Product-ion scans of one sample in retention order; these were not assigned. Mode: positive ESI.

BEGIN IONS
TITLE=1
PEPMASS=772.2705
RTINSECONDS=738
147.069 121
221.083 725
295.100 429
355.075 282
369.123 499
401.364 380
414.380 325
429.373 165
665.586 103
667.631 490
695.642 869
713.663 160
737.657 108
772.273 999
END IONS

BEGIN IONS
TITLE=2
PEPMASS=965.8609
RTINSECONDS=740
384.327 212
386.339 45
401.351 254
645.636 61
646.626 154
647.637 135
664.641 38
664.673 33
665.598 999
683.609 98
723.594 38
929.899 31
947.821 59
947.886 232
END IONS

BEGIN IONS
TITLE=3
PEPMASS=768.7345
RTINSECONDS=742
100.113 210
105.070 27
386.341 999
403.361 165
403.374 112
669.616 399
669.644 238
669.673 51
768.732 655
END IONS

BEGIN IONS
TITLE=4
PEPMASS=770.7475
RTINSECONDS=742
100.110 75
101.120 55
102.128 892
386.340 254
645.583 35
666.597 140
669.607 106
671.613 70
671.624 176
693.612 107
770.748 999
END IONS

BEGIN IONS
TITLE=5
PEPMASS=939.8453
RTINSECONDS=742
384.330 268
386.335 27
401.357 312
401.387 21
639.563 70
639.593 62
665.550 27
665.602 999
666.614 99
683.581 27
683.617 131
921.826 200
921.874 48
939.842 642
END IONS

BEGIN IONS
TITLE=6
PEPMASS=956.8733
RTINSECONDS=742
384.328 211
401.349 271
639.569 63
665.596 983
666.635 20
683.602 82
684.613 20
921.819 79
921.853 95
939.846 999
939.931 25
940.852 32
956.883 32
END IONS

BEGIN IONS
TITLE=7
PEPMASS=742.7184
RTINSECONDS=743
74.098 371
381.373 34
382.388 47
384.330 47
386.342 170
401.360 63
403.375 55
647.625 120
647.659 31
665.592 148
669.631 141
683.611 30
683.640 68
742.719 999
END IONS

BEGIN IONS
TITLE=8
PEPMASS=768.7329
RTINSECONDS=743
100.112 95
105.069 103
386.340 999
387.338 41
403.364 172
414.359 21
669.619 300
669.655 52
768.726 303
END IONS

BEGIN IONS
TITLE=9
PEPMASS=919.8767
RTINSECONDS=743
100.110 27
381.378 221
386.352 209
619.591 50
645.603 321
645.631 812
663.622 103
663.650 257
901.869 999
END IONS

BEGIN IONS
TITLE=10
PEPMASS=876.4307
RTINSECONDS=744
107.051 116
195.035 287
219.102 110
365.358 143
381.390 109
646.617 638
646.647 569
664.622 264
664.649 216
681.653 317
682.632 366
682.656 999
693.619 147
723.576 226
END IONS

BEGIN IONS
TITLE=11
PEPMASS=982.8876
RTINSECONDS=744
384.326 127
386.330 41
401.352 250
591.590 23
664.592 48
665.594 888
665.648 24
667.602 30
683.596 133
947.836 43
965.848 999
965.931 58
966.859 43
END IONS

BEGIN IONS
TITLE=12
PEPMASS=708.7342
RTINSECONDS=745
100.114 37
366.371 82
383.398 331
645.658 30
649.654 999
663.449 40
663.631 40
691.599 984
692.605 31
END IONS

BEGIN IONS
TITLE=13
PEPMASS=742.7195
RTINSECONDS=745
74.098 392
384.318 51
386.343 415
401.357 64
403.371 67
647.622 104
647.663 66
665.586 120
665.603 67
669.625 125
683.602 58
683.632 54
683.659 160
742.716 999
END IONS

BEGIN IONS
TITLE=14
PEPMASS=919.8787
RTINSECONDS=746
364.361 30
381.381 115
619.601 48
645.627 736
663.638 136
901.871 133
919.871 999
END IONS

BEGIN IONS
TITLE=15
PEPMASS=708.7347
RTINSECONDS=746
100.113 25
366.374 71
383.402 250
645.613 23
649.658 999
663.661 25
706.404 20
END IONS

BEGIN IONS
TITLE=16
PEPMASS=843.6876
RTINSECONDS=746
116.968 45
158.152 25
195.036 299
366.379 126
383.402 132
647.602 34
649.660 999
649.730 26
708.592 233
708.635 81
708.654 45
723.584 104
723.613 181
843.683 127
END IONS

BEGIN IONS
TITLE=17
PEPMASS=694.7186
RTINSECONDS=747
100.113 36
366.369 74
383.401 300
649.658 999
658.607 27
676.608 22
END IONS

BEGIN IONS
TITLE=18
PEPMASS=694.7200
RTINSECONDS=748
100.112 39
366.373 62
383.401 282
649.658 999
650.664 21
676.678 44
END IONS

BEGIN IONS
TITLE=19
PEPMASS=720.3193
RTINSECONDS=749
355.309 29
356.304 30
368.301 36
384.321 94
385.331 222
386.332 119
401.352 91
402.355 193
403.358 125
666.610 105
667.601 999
685.617 188
703.620 571
720.315 51
END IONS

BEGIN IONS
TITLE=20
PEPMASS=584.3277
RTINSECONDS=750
101.061 87
107.049 495
116.972 188
133.060 100
145.066 314
159.078 219
163.074 999
177.090 347
181.086 585
195.032 849
245.040 136
325.142 313
414.204 796
END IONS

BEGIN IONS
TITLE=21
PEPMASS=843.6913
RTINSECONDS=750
116.965 42
143.122 47
195.034 817
383.386 38
383.408 128
649.662 999
649.717 133
650.661 133
723.581 193
723.607 457
780.738 146
798.772 111
843.683 418
843.703 645
END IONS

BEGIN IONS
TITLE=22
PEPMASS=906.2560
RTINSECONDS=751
207.030 70
221.085 78
266.998 28
281.051 103
295.107 25
341.018 156
355.068 235
429.088 278
503.111 40
723.609 31
724.604 86
724.632 34
889.422 27
906.262 999
END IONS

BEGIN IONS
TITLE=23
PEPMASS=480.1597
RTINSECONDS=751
80.053 56
147.080 179
181.075 42
181.093 21
207.033 67
281.053 130
355.068 29
395.178 999
395.205 31
END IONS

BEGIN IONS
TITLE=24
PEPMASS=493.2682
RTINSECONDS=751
105.069 715
107.049 799
121.065 292
133.064 709
134.068 339
145.066 466
147.079 264
160.082 406
163.076 999
164.081 664
190.101 340
266.120 248
325.150 359
458.197 245
END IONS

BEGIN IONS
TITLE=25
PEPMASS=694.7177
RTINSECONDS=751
100.117 23
366.375 43
383.400 294
411.426 46
647.592 153
649.629 365
649.660 999
676.696 235
END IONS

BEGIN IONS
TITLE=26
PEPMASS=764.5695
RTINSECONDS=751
81.070 43
102.127 138
381.376 31
383.382 63
575.480 38
575.502 346
575.519 96
647.646 999
665.643 579
669.597 83
END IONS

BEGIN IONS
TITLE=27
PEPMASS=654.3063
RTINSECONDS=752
105.070 45
107.049 74
121.064 58
133.060 95
145.062 58
147.082 44
159.083 41
163.076 176
189.093 70
281.048 85
307.128 40
325.142 83
636.453 129
654.299 999
END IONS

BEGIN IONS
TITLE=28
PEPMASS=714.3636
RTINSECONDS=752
105.072 123
159.082 101
163.078 159
189.089 92
325.142 97
386.343 924
403.368 545
414.378 173
431.392 93
669.602 229
669.631 999
696.629 118
696.652 82
714.359 819
END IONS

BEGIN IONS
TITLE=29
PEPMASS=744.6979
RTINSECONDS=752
105.069 29
355.301 25
367.308 42
384.326 231
386.339 470
401.350 226
403.367 198
667.613 999
681.592 26
685.620 446
685.664 63
699.595 23
699.626 52
744.699 264
END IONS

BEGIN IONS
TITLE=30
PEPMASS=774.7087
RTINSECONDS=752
74.098 507
384.326 292
384.338 184
386.337 292
401.351 516
665.585 603
665.615 565
667.617 687
693.627 206
701.624 746
701.653 187
729.615 85
729.626 212
774.700 999
END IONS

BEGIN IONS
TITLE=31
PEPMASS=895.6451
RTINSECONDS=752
116.967 46
131.085 29
134.976 39
195.035 464
401.346 34
401.357 127
665.560 44
665.592 196
665.633 175
683.576 89
701.585 56
701.610 425
877.596 100
895.641 999
END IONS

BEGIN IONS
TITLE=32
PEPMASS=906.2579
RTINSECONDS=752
147.064 26
207.033 40
221.086 110
266.998 55
281.053 99
295.102 39
341.016 131
355.069 388
400.986 30
415.044 61
429.089 433
503.107 45
889.217 23
906.256 999
END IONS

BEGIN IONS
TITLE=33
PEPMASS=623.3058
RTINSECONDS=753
356.363 13
497.183 63
564.457 217
605.592 277
623.298 999
END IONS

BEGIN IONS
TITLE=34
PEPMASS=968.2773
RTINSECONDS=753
80.050 999
384.328 305
386.350 47
401.365 48
402.353 120
403.370 78
665.596 224
666.606 116
667.616 425
668.622 340
723.621 96
950.855 55
951.838 221
951.903 37
END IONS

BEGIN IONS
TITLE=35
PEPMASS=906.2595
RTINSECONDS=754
147.066 40
207.032 36
221.084 114
267.001 42
281.051 86
295.099 24
341.017 154
355.071 429
400.984 40
429.089 538
475.010 21
489.054 24
503.107 29
906.254 999
END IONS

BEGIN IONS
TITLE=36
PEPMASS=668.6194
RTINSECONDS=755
105.071 35
262.255 260
280.261 165
298.272 177
316.284 37
384.326 67
386.327 40
387.356 101
614.620 34
632.595 405
650.607 999
650.638 184
650.676 35
668.611 828
END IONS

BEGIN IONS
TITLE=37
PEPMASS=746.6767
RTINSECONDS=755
355.292 41
367.303 26
384.326 464
386.338 79
401.352 365
665.594 999
667.605 48
668.603 26
669.609 57
683.605 216
687.615 27
701.611 585
729.632 30
746.674 70
END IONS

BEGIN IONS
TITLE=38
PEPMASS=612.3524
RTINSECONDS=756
73.048 338
163.076 303
221.085 363
223.133 375
266.999 456
268.995 343
281.053 328
283.053 246
355.048 302
355.071 618
356.080 303
357.070 999
595.326 272
612.346 587
END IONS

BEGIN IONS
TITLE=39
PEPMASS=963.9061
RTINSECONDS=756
364.370 14
381.380 66
645.632 478
648.647 14
663.622 66
663.659 59
927.874 75
945.872 106
945.934 11
945.973 11
963.898 999
END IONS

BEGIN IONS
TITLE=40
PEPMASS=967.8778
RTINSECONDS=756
384.325 135
386.340 179
401.353 169
403.367 144
665.590 24
667.611 999
949.859 157
967.874 762
END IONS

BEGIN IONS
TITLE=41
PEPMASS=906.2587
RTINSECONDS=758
147.066 33
207.029 29
221.082 90
266.997 24
281.050 132
295.106 42
341.018 185
355.070 245
415.025 20
429.086 503
503.102 24
651.142 22
724.611 29
906.253 999
END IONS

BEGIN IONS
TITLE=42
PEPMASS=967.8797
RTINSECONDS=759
384.328 111
386.344 141
401.354 170
403.369 117
667.616 999
949.871 221
967.880 868
END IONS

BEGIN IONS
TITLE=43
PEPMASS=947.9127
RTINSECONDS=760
366.374 18
381.383 60
383.398 58
645.632 21
647.641 887
929.906 135
947.906 999
END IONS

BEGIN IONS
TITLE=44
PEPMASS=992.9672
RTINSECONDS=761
381.390 54
383.403 22
645.641 46
647.644 593
929.891 80
929.930 69
947.900 999
947.966 78
948.900 21
948.921 64
992.965 46
END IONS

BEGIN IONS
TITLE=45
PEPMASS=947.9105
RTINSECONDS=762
364.357 20
381.384 59
383.399 55
647.643 830
929.889 166
947.908 999
END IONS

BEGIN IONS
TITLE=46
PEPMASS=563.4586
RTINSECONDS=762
155.071 139
156.076 47
173.079 288
174.084 86
255.157 89
276.230 573
318.281 432
339.234 69
346.154 173
360.327 999
381.270 109
381.307 91
546.253 805
563.467 564
END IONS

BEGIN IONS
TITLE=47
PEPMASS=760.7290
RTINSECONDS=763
355.299 29
384.325 310
401.351 297
665.596 999
666.600 23
683.602 251
701.620 555
END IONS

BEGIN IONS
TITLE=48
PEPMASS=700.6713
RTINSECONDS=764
105.070 32
355.299 51
384.327 348
386.343 92
400.353 59
401.353 264
403.373 39
664.590 54
665.598 999
683.562 34
683.608 382
END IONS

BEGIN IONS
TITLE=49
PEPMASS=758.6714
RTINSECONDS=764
74.098 654
281.046 296
384.319 525
386.345 218
401.347 301
414.366 239
431.404 217
665.615 270
667.609 777
685.628 530
695.607 362
695.640 999
699.591 363
713.661 576
END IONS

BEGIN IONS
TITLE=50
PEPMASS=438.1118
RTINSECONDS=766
91.055 265
105.074 285
107.048 275
119.048 111
121.062 56
133.064 407
145.063 31
163.072 437
353.132 999
END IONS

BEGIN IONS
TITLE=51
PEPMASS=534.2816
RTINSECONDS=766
60.083 239
111.043 56
155.071 159
173.077 519
353.135 81
389.176 169
517.226 999
534.274 149
END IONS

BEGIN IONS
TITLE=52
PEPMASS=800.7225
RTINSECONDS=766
100.110 67
384.325 278
401.349 232
665.589 999
665.651 37
665.673 40
666.618 67
667.630 20
683.600 186
701.615 571
701.676 27
702.613 41
702.644 27
800.713 354
END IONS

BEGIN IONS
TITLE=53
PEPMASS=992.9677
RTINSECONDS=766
381.391 46
645.644 68
647.644 715
929.873 27
929.923 253
947.911 999
END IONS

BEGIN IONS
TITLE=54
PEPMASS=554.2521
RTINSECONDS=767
80.051 999
107.049 164
117.093 141
133.066 172
145.063 157
163.076 280
164.078 221
207.027 107
223.062 111
237.102 115
281.051 219
353.139 175
355.078 211
469.259 404
END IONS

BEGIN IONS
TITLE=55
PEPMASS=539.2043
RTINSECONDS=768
73.049 24
116.967 10
147.059 12
268.013 62
281.044 175
282.048 111
283.050 120
284.050 191
301.291 16
328.960 17
506.100 21
539.209 999
END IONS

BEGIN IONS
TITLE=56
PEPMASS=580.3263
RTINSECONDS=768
46.068 134
74.096 75
106.084 45
133.065 25
580.331 999
END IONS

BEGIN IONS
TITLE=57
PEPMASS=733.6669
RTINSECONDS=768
384.327 279
385.331 364
388.345 125
402.359 206
403.355 111
666.599 999
670.632 440
680.627 124
684.609 413
688.619 104
698.659 104
702.623 607
717.337 211
733.675 235
END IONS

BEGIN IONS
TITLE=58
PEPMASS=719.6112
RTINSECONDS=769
355.299 21
356.302 33
368.297 24
384.324 206
385.328 264
401.351 120
402.355 219
665.572 22
666.598 999
684.566 21
684.610 187
702.621 395
719.612 45
END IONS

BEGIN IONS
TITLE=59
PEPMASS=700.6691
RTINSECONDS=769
105.070 37
355.308 71
384.325 398
386.343 44
400.368 35
401.355 333
403.368 55
641.585 59
664.623 46
665.595 999
682.636 58
683.605 199
683.640 71
691.598 56
END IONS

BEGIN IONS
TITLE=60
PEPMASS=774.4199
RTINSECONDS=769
74.098 384
355.298 58
384.331 309
401.350 215
639.560 77
665.594 999
665.614 223
665.640 184
683.583 107
683.626 80
693.618 81
701.547 54
701.614 956
774.415 156
END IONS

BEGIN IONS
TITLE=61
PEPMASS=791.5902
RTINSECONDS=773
385.325 49
401.351 37
402.353 69
621.475 51
666.575 59
666.602 203
684.589 152
701.616 66
702.610 151
706.632 64
723.596 999
774.410 57
774.435 38
791.600 132
END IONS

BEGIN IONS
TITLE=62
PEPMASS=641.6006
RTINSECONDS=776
105.070 216
195.037 246
330.172 54
358.311 725
360.319 187
363.282 132
375.332 95
386.339 504
403.368 218
557.253 931
563.474 70
623.602 205
624.465 82
641.599 999
END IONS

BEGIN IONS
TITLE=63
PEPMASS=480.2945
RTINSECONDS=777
60.083 56
80.051 46
107.967 86
133.063 41
147.080 75
181.084 38
207.030 51
223.064 57
255.144 49
281.049 117
297.192 37
339.241 78
381.291 140
395.183 999
END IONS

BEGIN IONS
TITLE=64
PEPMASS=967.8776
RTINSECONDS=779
384.324 218
401.349 277
665.595 999
667.605 135
683.609 100
949.864 182
967.876 899
END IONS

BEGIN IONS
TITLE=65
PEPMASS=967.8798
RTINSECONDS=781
384.327 217
401.352 283
665.596 999
666.599 20
667.611 69
683.607 113
949.868 179
967.878 872
END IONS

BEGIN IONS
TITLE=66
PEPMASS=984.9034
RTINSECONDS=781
384.324 172
401.349 223
665.595 874
666.597 177
667.611 68
683.605 124
949.862 148
966.860 32
967.874 999
END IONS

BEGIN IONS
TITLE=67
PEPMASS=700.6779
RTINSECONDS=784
105.072 23
355.299 36
384.326 423
386.340 24
401.353 296
664.584 35
665.595 999
683.602 268
END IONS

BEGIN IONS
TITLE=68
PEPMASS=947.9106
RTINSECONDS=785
100.110 15
364.351 13
364.367 24
381.381 102
627.624 20
645.624 642
647.641 27
647.660 29
663.605 21
663.638 159
929.904 132
947.902 999
END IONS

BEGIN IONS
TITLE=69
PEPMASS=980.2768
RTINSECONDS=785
147.066 20
207.033 27
221.085 89
281.050 191
295.102 35
341.019 100
355.071 200
381.387 19
415.035 38
429.086 238
503.105 168
645.619 80
963.256 19
980.274 999
END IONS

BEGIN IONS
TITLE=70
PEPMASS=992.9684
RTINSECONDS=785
341.020 29
381.385 64
645.633 402
647.639 25
663.609 38
663.655 55
929.886 53
929.903 30
929.924 51
947.911 999
992.977 24
END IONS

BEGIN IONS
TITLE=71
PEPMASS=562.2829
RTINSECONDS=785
111.043 52
113.061 53
155.067 193
173.081 360
201.116 88
345.157 196
545.254 999
END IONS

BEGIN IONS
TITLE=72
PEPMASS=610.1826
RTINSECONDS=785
73.048 105
147.065 115
221.084 210
266.998 260
281.049 155
355.069 999
356.060 67
371.101 51
400.965 27
400.984 199
415.023 27
415.045 50
489.066 49
610.185 807
END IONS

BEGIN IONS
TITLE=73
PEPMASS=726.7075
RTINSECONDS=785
364.346 26
364.362 40
381.385 331
386.345 89
414.369 55
645.578 62
645.620 999
649.635 81
663.616 70
663.639 54
663.661 70
666.651 58
667.667 23
681.645 765
END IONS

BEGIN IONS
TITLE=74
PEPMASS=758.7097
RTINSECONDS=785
74.098 264
282.066 242
381.387 442
386.339 162
503.119 185
504.111 462
645.588 261
645.633 314
667.587 319
695.638 652
699.626 272
713.661 275
726.623 999
758.710 905
END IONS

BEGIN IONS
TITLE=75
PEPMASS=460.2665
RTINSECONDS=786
60.082 35
60.087 53
80.050 31
88.113 21
94.064 22
136.109 200
213.101 250
255.148 474
297.195 610
339.247 839
381.289 999
425.332 47
END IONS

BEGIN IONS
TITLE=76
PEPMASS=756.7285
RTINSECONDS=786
74.100 51
105.071 42
384.327 56
386.337 372
403.354 100
403.372 86
414.370 461
431.400 232
565.527 45
639.571 108
669.612 49
683.656 112
697.657 999
756.722 713
END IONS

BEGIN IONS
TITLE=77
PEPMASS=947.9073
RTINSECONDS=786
364.357 28
381.383 81
645.626 613
647.628 14
647.650 29
663.636 154
929.888 111
929.930 40
947.906 999
END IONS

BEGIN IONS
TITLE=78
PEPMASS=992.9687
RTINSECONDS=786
364.359 31
381.381 88
645.626 598
647.643 37
663.617 42
663.650 65
929.902 69
929.935 25
947.913 999
948.939 28
END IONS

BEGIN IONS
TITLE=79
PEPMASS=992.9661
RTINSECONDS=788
381.384 41
645.628 476
645.683 21
647.638 33
663.631 70
929.886 43
929.924 46
947.905 999
END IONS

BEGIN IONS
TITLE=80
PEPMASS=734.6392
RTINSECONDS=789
384.327 379
401.350 108
402.371 134
663.580 494
667.587 218
667.614 167
681.587 999
699.606 183
699.643 126
703.613 195
703.641 160
717.305 237
717.619 647
734.645 240
END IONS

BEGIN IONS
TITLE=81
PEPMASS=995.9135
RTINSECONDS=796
355.306 50
384.321 127
401.356 253
414.367 62
414.388 112
431.399 189
667.598 79
693.624 50
695.616 142
695.641 897
950.886 47
977.866 83
977.904 48
995.913 999
END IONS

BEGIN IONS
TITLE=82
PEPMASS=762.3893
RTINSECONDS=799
384.326 113
385.328 208
386.333 112
401.350 75
402.356 176
403.358 106
665.607 51
666.605 187
667.602 999
685.609 198
702.605 87
703.623 611
745.366 178
762.390 170
END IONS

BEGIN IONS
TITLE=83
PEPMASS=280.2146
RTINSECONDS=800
46.066 441
58.077 85
67.056 30
69.075 201
81.072 34
83.088 34
94.037 253
107.085 154
108.078 39
121.026 246
122.032 206
149.023 860
150.024 999
202.039 106
END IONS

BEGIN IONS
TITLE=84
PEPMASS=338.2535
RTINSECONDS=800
43.060 191
57.076 88
59.051 59
60.083 999
89.062 146
101.064 292
195.040 162
338.250 142
END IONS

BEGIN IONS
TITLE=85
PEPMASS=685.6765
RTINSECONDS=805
105.070 58
355.299 34
384.327 262
386.341 468
401.352 175
403.368 172
649.633 22
667.614 999
668.614 46
END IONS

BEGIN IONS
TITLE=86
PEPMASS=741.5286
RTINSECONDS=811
101.113 27
364.355 47
365.359 40
381.383 155
382.389 169
494.495 222
512.501 184
645.610 41
645.654 41
646.628 999
663.650 29
664.638 314
681.651 90
682.656 792
END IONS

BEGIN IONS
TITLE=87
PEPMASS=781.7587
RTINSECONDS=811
195.042 35
335.120 52
381.391 52
382.389 75
645.617 104
646.606 47
646.633 595
663.648 51
664.646 135
681.658 144
682.647 420
707.595 30
723.597 999
724.588 87
END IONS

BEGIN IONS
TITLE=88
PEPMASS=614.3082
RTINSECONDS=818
80.051 807
107.049 200
163.079 262
227.204 200
268.999 159
270.994 119
281.046 122
281.059 122
356.074 433
357.068 999
358.073 549
535.430 447
557.263 171
579.128 233
END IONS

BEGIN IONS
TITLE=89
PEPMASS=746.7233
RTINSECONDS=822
355.299 40
384.326 400
401.352 333
665.596 999
666.595 31
669.617 47
683.606 207
701.617 525
702.621 21
END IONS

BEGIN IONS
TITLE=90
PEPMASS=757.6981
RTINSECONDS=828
74.097 164
207.029 298
221.084 359
281.053 999
326.970 158
341.017 349
355.067 278
359.333 227
415.034 347
429.088 502
503.112 541
681.611 168
697.640 292
698.661 390
END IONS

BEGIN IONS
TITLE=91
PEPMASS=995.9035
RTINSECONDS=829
384.306 44
384.326 156
401.350 321
414.358 26
431.398 27
665.597 933
683.592 139
683.642 34
695.611 43
695.668 43
964.956 40
977.852 61
977.887 182
995.906 999
END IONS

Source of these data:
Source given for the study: unidentified soil organisms
Acquired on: TripleTOF 5600
Method: positive mode, TripleTOF 5600
Material: soil
Data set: Nitrogen deposition soil samples
Keywords: untargeted soil metabolomics
